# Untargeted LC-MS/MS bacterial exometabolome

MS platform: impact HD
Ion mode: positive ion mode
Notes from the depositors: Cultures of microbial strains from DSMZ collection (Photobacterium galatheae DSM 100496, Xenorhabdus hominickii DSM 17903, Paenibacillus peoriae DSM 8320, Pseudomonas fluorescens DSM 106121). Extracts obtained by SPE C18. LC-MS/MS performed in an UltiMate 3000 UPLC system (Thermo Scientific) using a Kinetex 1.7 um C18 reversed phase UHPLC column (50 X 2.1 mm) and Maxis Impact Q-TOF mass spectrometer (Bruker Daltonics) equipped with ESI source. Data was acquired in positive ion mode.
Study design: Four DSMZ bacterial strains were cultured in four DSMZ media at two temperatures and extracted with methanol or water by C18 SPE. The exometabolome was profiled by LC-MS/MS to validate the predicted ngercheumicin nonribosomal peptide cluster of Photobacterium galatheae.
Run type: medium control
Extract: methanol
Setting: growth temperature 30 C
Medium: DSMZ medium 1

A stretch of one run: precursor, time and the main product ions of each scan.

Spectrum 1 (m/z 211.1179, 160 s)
70.013:305 86.049:201 98.015:218 114.049:112 138.091:349 153.032:125 154.040:999 155.121:174 183.120:245 211.119:373

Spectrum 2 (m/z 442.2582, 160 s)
70.013:211 86.049:545 120.041:252 129.064:432 136.039:150 143.082:181 157.064:157 173.061:999 183.120:181 186.095:315

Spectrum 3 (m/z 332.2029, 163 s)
84.033:140 86.049:780 110.029:184 120.041:317 128.069:182 129.064:205 132.063:143 173.098:999 174.100:86 219.110:111

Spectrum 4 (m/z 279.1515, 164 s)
86.049:158 103.011:114 120.041:999 121.044:88

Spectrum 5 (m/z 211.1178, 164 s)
70.013:438 71.993:113 98.015:361 114.050:364 138.091:646 153.032:99 154.040:669 155.121:130 183.120:395 211.119:999

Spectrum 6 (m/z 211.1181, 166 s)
70.013:609 71.993:150 98.015:446 114.050:510 127.048:114 138.091:710 154.040:605 155.121:115 183.120:335 211.118:999

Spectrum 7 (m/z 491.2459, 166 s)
70.013:221 86.049:109 120.041:171 166.054:108 183.120:135 201.096:224 211.119:116 263.119:999 264.122:191 279.116:114

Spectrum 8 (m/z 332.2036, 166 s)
84.033:134 86.049:883 110.029:231 120.041:309 128.068:102 129.064:189 132.064:234 173.097:999 201.097:122 219.109:192

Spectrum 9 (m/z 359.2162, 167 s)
70.013:149 84.033:127 86.049:999 110.029:189 120.041:270 129.064:334 132.064:153 143.082:423 156.068:262 201.096:682

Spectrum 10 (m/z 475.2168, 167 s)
70.013:165 86.049:61 120.041:63 129.064:49 153.032:47 171.045:331 183.120:68 219.055:207 229.131:999 230.134:141

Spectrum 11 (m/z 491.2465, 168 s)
70.013:384 120.040:223 136.039:559 183.120:511 211.118:540 229.131:259 233.105:718 261.103:359 263.119:999 279.115:293

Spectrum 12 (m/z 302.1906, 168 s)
70.013:65 84.033:106 86.049:999 87.053:48 110.029:120 120.041:268 129.064:89 132.064:72 143.082:956 144.086:49

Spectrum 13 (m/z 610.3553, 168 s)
86.049:234 129.064:236 155.048:251 183.120:583 211.119:505 212.077:624 286.158:999 325.173:435 497.268:293 610.357:697

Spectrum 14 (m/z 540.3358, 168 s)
70.013:118 86.049:123 126.016:89 183.120:482 211.119:459 308.181:140 330.188:297 427.247:999 428.251:259 540.336:103

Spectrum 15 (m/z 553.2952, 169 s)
70.013:184 86.049:193 183.120:237 211.118:264 212.078:420 229.131:999 230.090:591 325.173:275 343.184:193 440.243:293

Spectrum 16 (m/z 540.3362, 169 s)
70.013:124 86.049:142 126.016:97 183.120:467 211.118:471 308.181:134 330.188:317 427.247:999 428.250:257 540.336:92

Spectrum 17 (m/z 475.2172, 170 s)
70.013:477 86.049:281 120.040:479 127.048:426 129.064:261 155.048:723 171.046:374 217.109:683 229.131:999 320.146:570

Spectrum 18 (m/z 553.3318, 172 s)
86.049:137 183.120:183 211.119:216 212.077:444 229.131:999 309.130:151 325.172:250 343.184:143 440.243:241 553.332:304

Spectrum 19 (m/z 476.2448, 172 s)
70.013:369 120.040:644 127.048:591 129.064:254 155.048:999 217.109:817 223.083:420 245.107:304 320.145:772 377.171:332

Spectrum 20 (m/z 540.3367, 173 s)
70.013:108 86.049:123 126.016:90 183.120:452 211.119:448 308.181:145 330.188:305 427.248:999 428.251:260 540.337:100

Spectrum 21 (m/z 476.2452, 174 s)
70.013:431 86.049:560 120.041:999 127.048:652 129.064:491 155.048:848 217.108:667 245.106:359 320.145:564 377.172:342

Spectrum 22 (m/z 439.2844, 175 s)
70.013:185 86.049:133 120.041:80 126.016:88 183.120:205 211.119:141 229.131:999 230.134:138 326.193:709 327.196:142

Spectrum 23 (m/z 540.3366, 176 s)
70.013:120 86.049:149 126.016:93 183.120:485 211.119:485 308.181:146 330.189:319 427.247:999 428.250:262 540.337:95

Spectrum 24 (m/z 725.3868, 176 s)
183.120:246 211.119:248 212.077:638 244.107:332 286.159:999 287.162:166 422.232:159 427.247:156 497.268:670 498.270:212

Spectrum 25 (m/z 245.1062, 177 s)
70.013:155 86.049:91 98.015:174 103.011:69 120.041:700 153.031:108 154.040:999 172.082:121 217.110:63 245.108:87

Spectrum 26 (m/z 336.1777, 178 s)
70.013:87 86.049:219 110.029:64 120.041:999 121.044:82 129.064:72 143.082:150 156.069:60 177.072:209 201.096:100

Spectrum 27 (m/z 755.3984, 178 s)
86.049:386 129.064:320 155.048:448 183.120:315 212.078:827 229.131:999 244.108:436 427.246:401 440.243:888 753.434:311

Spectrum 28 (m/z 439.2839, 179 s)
70.013:232 86.049:177 120.041:108 126.016:90 183.120:548 211.118:400 229.131:999 230.134:133 326.194:655 327.197:134

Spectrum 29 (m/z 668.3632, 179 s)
70.013:81 184.078:117 201.097:119 212.077:546 229.131:999 230.134:132 244.108:89 427.248:113 440.244:457 441.246:115

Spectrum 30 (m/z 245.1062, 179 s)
70.013:125 98.015:180 103.010:82 120.041:738 121.044:54 153.032:132 154.040:999 155.041:49 172.082:125 245.107:77

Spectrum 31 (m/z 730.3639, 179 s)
70.013:90 129.064:98 147.078:99 217.109:244 226.132:146 244.144:961 245.147:133 340.120:202 488.281:141 730.364:999

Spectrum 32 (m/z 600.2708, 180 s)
86.049:813 120.041:594 129.064:563 197.101:884 209.066:615 211.119:568 244.107:564 338.122:768 341.168:546 427.247:999

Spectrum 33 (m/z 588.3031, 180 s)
70.013:246 86.049:220 120.041:290 199.080:373 217.108:417 227.079:507 229.095:329 263.119:499 344.169:999 360.180:613

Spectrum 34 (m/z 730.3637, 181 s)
70.013:127 129.064:142 147.078:108 217.108:278 226.131:156 244.144:999 245.147:130 340.119:195 488.282:143 730.364:975

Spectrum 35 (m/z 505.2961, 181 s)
70.013:364 120.041:316 136.039:999 155.048:617 183.120:406 217.109:536 229.131:614 244.144:728 337.210:613 365.206:302

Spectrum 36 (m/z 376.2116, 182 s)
70.014:237 86.049:297 110.029:98 120.041:999 129.064:122 132.043:86 159.059:92 185.137:144 217.110:122 229.132:692

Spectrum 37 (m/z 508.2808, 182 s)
120.041:338 136.039:965 155.048:362 217.109:699 229.131:474 233.105:345 244.144:999 261.103:356 337.210:709 365.207:514

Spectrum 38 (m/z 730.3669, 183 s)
70.013:172 217.108:359 227.079:228 240.111:152 244.143:640 245.106:225 344.169:999 345.172:205 588.303:264 730.367:705

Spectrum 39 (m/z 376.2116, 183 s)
70.013:255 84.033:108 86.049:268 110.029:130 120.041:999 129.064:149 136.039:200 169.103:124 217.111:124 229.131:720

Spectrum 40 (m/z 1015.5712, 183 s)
229.132:166 344.170:120 360.180:86 365.209:83 608.375:198 659.343:168 751.372:142 1012.546:111 1013.538:116 1015.569:999

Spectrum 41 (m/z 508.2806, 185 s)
120.041:508 136.038:999 183.120:781 211.118:574 217.108:715 229.131:863 244.144:941 326.193:708 337.210:681 365.207:472

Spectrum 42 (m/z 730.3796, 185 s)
86.049:299 120.040:301 129.064:363 217.110:359 229.130:295 245.107:331 341.168:345 344.169:999 588.302:287 730.381:309

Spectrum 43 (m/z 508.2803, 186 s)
120.041:598 136.039:999 183.120:687 211.118:526 217.109:583 229.131:560 244.144:908 326.193:624 337.210:593 365.207:441

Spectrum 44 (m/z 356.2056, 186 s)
83.996:146 84.033:79 86.049:999 110.029:101 120.041:148 129.027:162 129.064:134 132.064:146 197.101:362 199.153:245

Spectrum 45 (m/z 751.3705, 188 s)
166.055:227 197.101:266 233.106:326 261.103:547 263.119:806 326.157:563 360.180:307 489.230:999 490.233:284 751.371:857

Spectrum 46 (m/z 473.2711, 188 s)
70.013:252 86.048:233 120.041:282 129.064:133 183.120:259 201.096:115 211.119:104 217.109:343 229.131:999 230.134:153

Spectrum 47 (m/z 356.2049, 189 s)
83.996:218 84.033:88 86.049:999 110.029:176 120.041:236 129.028:91 129.063:197 132.064:266 197.101:692 199.154:70

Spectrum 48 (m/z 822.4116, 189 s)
169.103:378 197.101:481 229.132:276 244.108:240 263.119:759 326.157:999 327.158:244 360.180:249 560.270:457 588.302:505

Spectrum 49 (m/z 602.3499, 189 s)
70.013:326 86.049:428 120.041:450 129.064:253 136.039:281 155.048:284 183.120:544 211.119:563 229.131:367 279.116:999

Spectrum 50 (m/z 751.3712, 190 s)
169.103:293 197.100:298 233.106:418 261.104:619 263.119:922 326.157:655 360.180:348 489.230:999 490.233:299 751.370:907

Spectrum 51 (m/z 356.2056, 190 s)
70.013:140 83.996:200 84.033:135 86.049:999 110.030:202 120.041:349 129.064:233 132.064:203 136.039:124 197.101:411

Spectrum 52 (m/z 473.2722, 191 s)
70.013:391 86.049:452 110.029:189 120.041:584 129.063:241 136.039:219 183.120:439 201.097:281 217.109:424 229.131:999

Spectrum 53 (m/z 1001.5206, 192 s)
229.131:108 230.089:93 337.210:91 365.207:158 530.295:85 594.325:340 595.326:108 772.408:113 773.410:75 1001.519:999

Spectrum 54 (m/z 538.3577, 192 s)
70.013:170 86.049:124 120.041:174 169.102:131 183.120:442 197.102:137 211.119:577 215.114:159 229.131:999 230.135:150

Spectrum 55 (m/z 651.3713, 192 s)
86.049:231 120.041:257 129.064:200 183.119:279 211.118:233 280.184:227 322.164:198 330.188:280 427.247:999 428.251:222

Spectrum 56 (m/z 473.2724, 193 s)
70.013:391 86.049:749 120.040:999 129.064:353 136.039:299 183.120:437 197.100:235 201.096:517 217.110:352 229.131:687

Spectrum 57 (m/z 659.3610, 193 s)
86.049:721 120.040:725 129.064:511 136.039:424 155.048:571 217.108:533 229.131:999 263.119:507 360.181:897 415.174:453

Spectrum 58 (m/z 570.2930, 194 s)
70.013:150 86.049:107 183.119:156 211.119:155 229.131:138 247.090:180 263.119:841 264.122:132 360.180:999 361.183:225

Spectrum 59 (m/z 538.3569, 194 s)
70.013:188 86.049:248 120.041:460 129.064:230 136.039:196 183.120:498 197.101:220 211.119:668 215.114:210 229.131:999

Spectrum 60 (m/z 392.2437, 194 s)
86.049:509 110.029:161 120.041:999 121.045:106 129.064:108 136.039:125 166.055:111 197.102:88 199.153:94 233.141:118

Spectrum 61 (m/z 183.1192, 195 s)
72.029:999 73.034:70 98.932:141 115.045:43 116.943:68 134.961:61 152.974:78

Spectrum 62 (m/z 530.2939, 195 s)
70.013:127 120.041:134 127.048:382 155.048:538 156.050:53 183.120:58 229.131:999 230.135:136 284.122:76 302.134:61

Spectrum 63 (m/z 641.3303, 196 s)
70.013:175 120.041:531 183.120:999 211.118:332 217.109:146 245.107:154 286.158:718 330.203:268 425.210:144 538.300:208

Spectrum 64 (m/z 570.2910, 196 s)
70.013:186 120.041:151 183.120:125 211.118:144 229.132:147 263.119:919 264.123:153 360.180:999 361.183:232 473.270:245

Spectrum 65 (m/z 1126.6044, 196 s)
183.121:41 229.132:59 244.143:57 337.210:137 360.182:57 365.207:145 608.377:186 609.379:59 673.302:52 1126.605:999

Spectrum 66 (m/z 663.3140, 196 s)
86.049:106 120.041:142 129.063:81 155.047:71 183.120:142 211.118:108 229.132:82 326.192:79 560.285:68 663.313:999

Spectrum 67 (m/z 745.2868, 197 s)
86.049:317 120.041:999 129.063:374 183.119:386 229.130:317 235.084:547 245.070:729 302.096:426 360.180:469 417.131:529

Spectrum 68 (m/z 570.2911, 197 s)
70.013:278 120.041:195 169.102:278 197.101:257 217.109:202 263.119:999 360.180:988 361.183:218 376.212:242 473.271:695

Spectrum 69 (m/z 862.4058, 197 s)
169.102:228 197.101:169 263.119:999 264.122:157 326.157:659 372.144:326 443.221:195 471.218:277 588.303:201 600.267:186

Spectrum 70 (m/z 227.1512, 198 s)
84.033:125 86.049:999 110.028:203 114.050:365 126.054:139 154.125:936 182.054:479 182.126:209 225.114:157 227.149:187

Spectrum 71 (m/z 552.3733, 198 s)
70.013:196 86.048:285 120.041:211 183.120:656 211.119:675 229.131:703 326.193:682 342.225:324 439.284:999 440.288:240

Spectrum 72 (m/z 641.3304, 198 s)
70.013:305 86.049:274 120.041:783 129.064:266 136.039:309 183.120:999 211.118:355 229.132:299 286.158:593 330.204:263

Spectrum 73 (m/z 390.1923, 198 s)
84.033:91 86.049:293 110.029:118 120.041:999 121.044:64 129.063:118 136.040:62 166.055:66 197.101:84 231.091:147

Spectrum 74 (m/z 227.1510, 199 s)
71.993:267 86.049:724 98.053:136 114.050:668 154.126:999 155.130:127 182.056:166 182.124:642 199.152:159 227.151:158

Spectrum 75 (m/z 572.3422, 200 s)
70.013:270 120.041:318 169.101:392 197.101:380 211.119:290 217.109:284 263.119:941 360.181:691 376.213:360 473.271:999

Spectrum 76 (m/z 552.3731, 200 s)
70.013:232 86.049:258 120.041:218 183.119:469 211.118:454 229.131:945 326.193:999 327.197:204 342.226:259 439.285:687

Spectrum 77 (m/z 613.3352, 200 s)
86.049:415 120.041:461 129.063:546 136.039:999 183.120:468 211.119:392 217.109:469 244.144:492 337.211:370 608.375:679

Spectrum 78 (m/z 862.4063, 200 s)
169.102:219 197.101:198 229.131:163 263.119:999 264.122:200 326.157:690 372.144:322 443.222:193 471.219:269 588.303:197

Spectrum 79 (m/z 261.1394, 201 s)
86.049:57 91.008:62 103.011:107 105.027:103 112.993:87 114.050:63 120.041:999 121.044:75 132.044:62 188.115:207

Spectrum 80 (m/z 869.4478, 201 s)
199.080:61 217.108:267 227.078:212 344.169:999 345.172:182 379.187:136 498.268:113 526.264:109 588.302:250 589.304:90

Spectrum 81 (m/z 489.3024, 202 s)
70.013:360 86.049:415 120.041:759 129.064:259 183.120:999 184.123:184 211.119:589 217.109:499 245.107:423 342.225:219

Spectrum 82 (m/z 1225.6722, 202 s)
229.132:144 244.106:83 360.178:118 365.207:149 471.222:75 552.373:101 608.378:191 609.370:86 1223.638:63 1225.675:999

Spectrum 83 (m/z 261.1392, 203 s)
86.049:90 98.931:188 103.010:113 105.027:105 110.029:78 112.994:92 116.945:79 120.041:999 121.043:117 188.114:262

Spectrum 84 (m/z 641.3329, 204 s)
70.013:150 86.048:156 120.041:160 183.120:247 211.118:173 229.132:999 230.134:124 263.120:115 266.094:170 298.159:117

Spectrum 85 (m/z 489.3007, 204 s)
70.013:421 86.049:575 120.041:999 129.065:252 183.119:751 211.118:399 217.110:366 229.131:179 245.108:297 263.118:223

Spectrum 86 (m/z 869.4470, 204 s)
183.119:157 211.118:242 217.109:366 227.079:162 229.132:364 244.108:170 344.169:999 345.173:194 552.374:199 588.303:252

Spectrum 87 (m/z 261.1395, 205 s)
98.931:227 103.011:172 105.027:139 110.030:118 116.946:153 120.040:999 121.045:117 132.044:97 134.959:142 188.115:187

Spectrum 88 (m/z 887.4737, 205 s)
211.118:121 229.131:242 337.209:292 365.207:393 383.217:168 480.276:542 552.373:130 627.351:135 772.407:140 887.473:999

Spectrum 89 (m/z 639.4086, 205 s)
70.013:88 120.040:95 173.098:112 183.120:244 201.097:115 211.119:201 229.131:999 230.134:124 298.160:238 439.284:112

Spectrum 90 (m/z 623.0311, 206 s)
183.120:279 211.119:246 229.131:999 230.134:150 282.163:344 439.285:158 477.984:260 540.003:711 558.014:223 623.033:921

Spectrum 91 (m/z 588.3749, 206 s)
86.049:216 120.041:257 183.120:523 211.118:546 217.109:625 231.147:192 245.107:999 324.214:192 358.200:529 588.376:283

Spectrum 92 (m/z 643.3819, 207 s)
127.048:246 155.048:625 183.120:841 211.118:652 229.131:170 284.121:177 302.134:174 342.226:999 343.229:200 399.194:180

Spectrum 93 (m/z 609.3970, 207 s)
70.013:125 143.082:88 171.082:70 183.120:279 211.118:140 229.131:999 230.134:143 268.146:438 439.284:98 511.283:71

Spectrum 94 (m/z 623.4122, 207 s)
183.120:294 211.118:184 229.131:999 230.134:129 282.163:264 439.283:135 475.987:137 477.983:189 540.002:640 558.014:185

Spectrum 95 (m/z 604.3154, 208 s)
70.013:145 86.049:124 120.041:253 183.119:156 201.079:103 229.077:111 229.131:999 268.147:117 376.158:224 604.317:105

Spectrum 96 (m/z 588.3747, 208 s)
86.049:256 120.041:283 183.120:545 211.119:572 217.109:629 245.107:999 324.214:193 358.201:481 471.291:190 588.375:264

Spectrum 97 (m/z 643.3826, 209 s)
127.048:378 155.048:671 183.120:933 211.118:712 229.131:205 245.164:174 284.121:228 302.134:196 342.226:999 343.229:215

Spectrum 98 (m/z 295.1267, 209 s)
70.013:67 91.007:44 103.010:76 110.029:111 112.993:104 120.041:999 121.044:97 130.028:159 131.033:47 222.103:133

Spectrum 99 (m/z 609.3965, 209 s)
70.014:150 86.049:91 120.041:121 143.081:75 183.120:273 211.119:126 229.131:999 230.136:110 268.147:350 439.285:103

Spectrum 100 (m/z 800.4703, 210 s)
183.119:277 211.118:257 229.131:999 249.078:341 360.180:644 362.170:662 427.246:533 439.284:330 572.315:440 800.473:409
